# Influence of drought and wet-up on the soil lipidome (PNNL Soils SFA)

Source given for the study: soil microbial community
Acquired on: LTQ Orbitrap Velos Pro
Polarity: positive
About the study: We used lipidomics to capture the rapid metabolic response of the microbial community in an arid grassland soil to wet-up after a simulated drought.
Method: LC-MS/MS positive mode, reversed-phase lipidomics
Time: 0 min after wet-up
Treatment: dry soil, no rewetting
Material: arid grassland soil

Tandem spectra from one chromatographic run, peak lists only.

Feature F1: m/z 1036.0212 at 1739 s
m/z         INTENSITY %
=======================
489.533     9
493.531     10
507.556     9
511.505     17
525.532     20
567.575     6
581.669     10
585.543     10
599.589     11
617.615     7
944.054     11
962.014     46
1018.037    100
1036.022    23

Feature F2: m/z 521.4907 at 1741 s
m/z         INTENSITY %
=======================
123.074     34
125.051     19
135.079     30
137.091     22
149.195     18
211.217     34
237.116     28
261.212     31
265.305     39
267.279     22
279.253     100
293.354     30
295.284     51
503.440     53

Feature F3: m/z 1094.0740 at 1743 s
m/z         INTENSITY %
=======================
693.728     6
777.812     5
837.787     9
851.640     6
869.902     5
936.218     5
977.899     6
1033.398    5
1036.136    13
1050.220    9
1058.126    10
1066.003    10
1076.079    100
1076.991    11

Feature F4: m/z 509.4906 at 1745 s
m/z         INTENSITY %
=======================
111.143     13
113.155     10
123.032     11
125.116     8
127.114     8
141.063     8
155.105     13
211.145     21
249.207     21
267.283     18
283.192     100
441.323     17
491.436     21
492.437     12

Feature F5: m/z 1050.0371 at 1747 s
m/z         INTENSITY %
=======================
487.545     5
489.482     17
507.564     12
525.498     28
543.533     13
581.517     11
595.716     4
599.557     19
613.605     5
617.627     8
958.017     14
976.023     52
994.121     5
1032.042    100

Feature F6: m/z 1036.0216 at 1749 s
m/z         INTENSITY %
=======================
475.448     9
489.444     9
493.495     8
511.499     14
525.610     14
543.502     6
581.565     8
585.508     8
599.589     9
617.555     8
944.011     10
962.021     38
980.114     5
1018.035    100

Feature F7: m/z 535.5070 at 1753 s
m/z         INTENSITY %
=======================
149.110     17
239.255     17
261.267     37
265.158     50
275.338     16
279.301     78
293.260     42
296.351     34
297.238     42
309.358     16
411.357     18
466.733     24
467.359     100
517.403     58

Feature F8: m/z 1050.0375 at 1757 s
m/z         INTENSITY %
=======================
507.604     14
525.568     31
543.582     13
581.451     11
599.671     14
613.671     4
617.635     9
958.063     11
976.030     37
994.104     5
1014.161    6
1031.180    5
1032.112    100
1033.115    6

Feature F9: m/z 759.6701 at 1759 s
m/z         INTENSITY %
=======================
665.078     3
665.688     29
683.665     42
701.634     100
702.602     2
741.040     3
741.828     4

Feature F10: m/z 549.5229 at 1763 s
m/z         INTENSITY %
=======================
123.160     11
135.079     12
137.056     12
163.129     12
261.328     19
265.306     11
279.234     62
293.366     10
311.344     16
357.223     12
425.298     19
481.370     100
530.938     11
531.594     40

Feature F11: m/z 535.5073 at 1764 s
m/z         INTENSITY %
=======================
239.175     11
261.175     11
265.181     12
279.197     44
293.268     14
309.272     18
341.193     10
343.211     14
399.234     9
411.295     9
467.257     100
517.416     40
519.261     8
535.515     61

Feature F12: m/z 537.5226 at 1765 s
m/z         INTENSITY %
=======================
141.082     12
151.073     9
155.151     13
211.139     9
225.275     13
263.255     10
267.283     21
281.230     25
297.249     9
311.306     20
469.329     11
519.375     32
520.159     21
537.522     100

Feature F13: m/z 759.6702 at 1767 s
m/z         INTENSITY %
=======================
665.653     29
683.641     43
701.639     100
741.005     2
741.816     5

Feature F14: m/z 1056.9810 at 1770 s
m/z         INTENSITY %
=======================
491.472     4
594.806     4
805.618     3
813.056     4
972.859     5
985.253     5
1017.813    4
1020.373    6
1021.191    10
1022.118    5
1025.248    4
1029.060    6
1039.081    100
1040.162    13

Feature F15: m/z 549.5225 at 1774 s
m/z         INTENSITY %
=======================
225.161     14
239.234     10
261.194     19
265.283     12
279.250     60
293.166     14
311.314     11
323.228     15
341.299     15
413.305     12
481.297     100
531.314     41
532.329     13
549.530     48

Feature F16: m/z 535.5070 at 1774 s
m/z         INTENSITY %
=======================
251.227     7
267.251     5
279.220     13
293.202     7
309.282     6
339.316     13
341.259     8
343.177     8
399.304     10
411.256     8
465.414     5
467.278     100
517.442     26
519.300     5

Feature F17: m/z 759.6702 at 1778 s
m/z         INTENSITY %
=======================
665.636     31
683.691     42
701.670     100
702.404     3
741.820     5

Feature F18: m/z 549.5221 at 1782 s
m/z         INTENSITY %
=======================
135.092     9
239.230     10
261.177     14
265.179     17
275.186     8
279.207     46
293.184     17
323.324     12
341.173     10
357.220     9
413.172     8
425.216     14
481.300     100
531.429     37

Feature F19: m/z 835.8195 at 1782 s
m/z         INTENSITY %
=======================
109.101     100
121.100     53
188.001     41
191.180     49
205.195     65
304.297     42
314.909     42
315.271     48
425.385     46
471.151     52
606.540     40
633.813     40
669.088     45
774.478     42

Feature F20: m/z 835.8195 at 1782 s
m/z         INTENSITY %
=======================
425.374     6
549.521     4
557.679     4
579.529     4
706.175     4
747.664     7
776.031     6
777.708     5
786.017     4
799.841     6
807.972     4
817.755     100
818.713     32
819.993     5

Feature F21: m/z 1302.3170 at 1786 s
m/z         INTENSITY %
=======================
613.645     6
615.689     15
633.663     5
651.637     23
669.633     13
689.837     5
707.694     23
725.756     26
743.721     41
1210.304    10
1227.722    7
1228.372    34
1266.343    12
1284.368    100

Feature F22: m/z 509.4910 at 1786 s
m/z         INTENSITY %
=======================
123.096     22
125.114     34
127.064     19
137.106     25
165.138     24
183.172     25
211.224     68
225.229     22
243.238     47
249.220     75
267.168     100
283.216     99
441.292     36
491.347     63

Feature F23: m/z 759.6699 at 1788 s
m/z         INTENSITY %
=======================
665.651     31
683.643     42
701.647     100
741.798     4

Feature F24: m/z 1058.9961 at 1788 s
m/z         INTENSITY %
=======================
291.258     5
614.703     6
785.343     7
802.960     14
817.077     9
999.975     5
1001.117    8
1016.749    6
1023.038    16
1027.235    9
1040.167    6
1041.007    100
1042.094    72
1050.429    5

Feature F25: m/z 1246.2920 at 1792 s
m/z         INTENSITY %
=======================
557.684     3
615.708     6
633.747     4
651.731     12
668.740     5
669.733     100
670.714     4
1154.320    3
1210.384    5
1228.243    79
1229.106    3

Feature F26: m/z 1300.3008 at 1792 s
m/z         INTENSITY %
=======================
613.675     12
631.753     11
649.699     9
651.779     10
687.748     11
705.686     18
723.737     18
725.774     11
741.704     23
743.754     15
1208.363    13
1226.280    34
1264.407    13
1282.327    100

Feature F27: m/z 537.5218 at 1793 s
m/z         INTENSITY %
=======================
123.015     14
136.974     15
141.144     18
155.139     12
249.267     13
267.312     61
281.233     19
297.318     12
311.254     100
469.367     28
504.178     21
519.550     67
520.299     54
528.390     15

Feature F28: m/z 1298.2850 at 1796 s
m/z         INTENSITY %
=======================
555.574     16
557.615     14
611.537     10
613.566     26
631.704     18
649.676     19
687.759     14
705.713     25
723.704     31
741.669     46
1206.433    14
1224.314    35
1262.461    15
1280.244    100

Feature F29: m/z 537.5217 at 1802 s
m/z         INTENSITY %
=======================
123.100     37
137.122     34
141.171     50
211.140     73
249.254     49
267.254     79
297.293     62
311.301     96
469.306     33
504.100     34
519.293     81
520.112     100
521.070     30
527.973     22

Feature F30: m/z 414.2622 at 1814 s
m/z         INTENSITY %
=======================
97.102      5
109.099     5
215.923     17
217.003     2
241.126     2
255.219     3
256.158     3
259.179     2
283.144     2
297.215     3
395.313     47
396.276     78
397.252     42
414.267     100
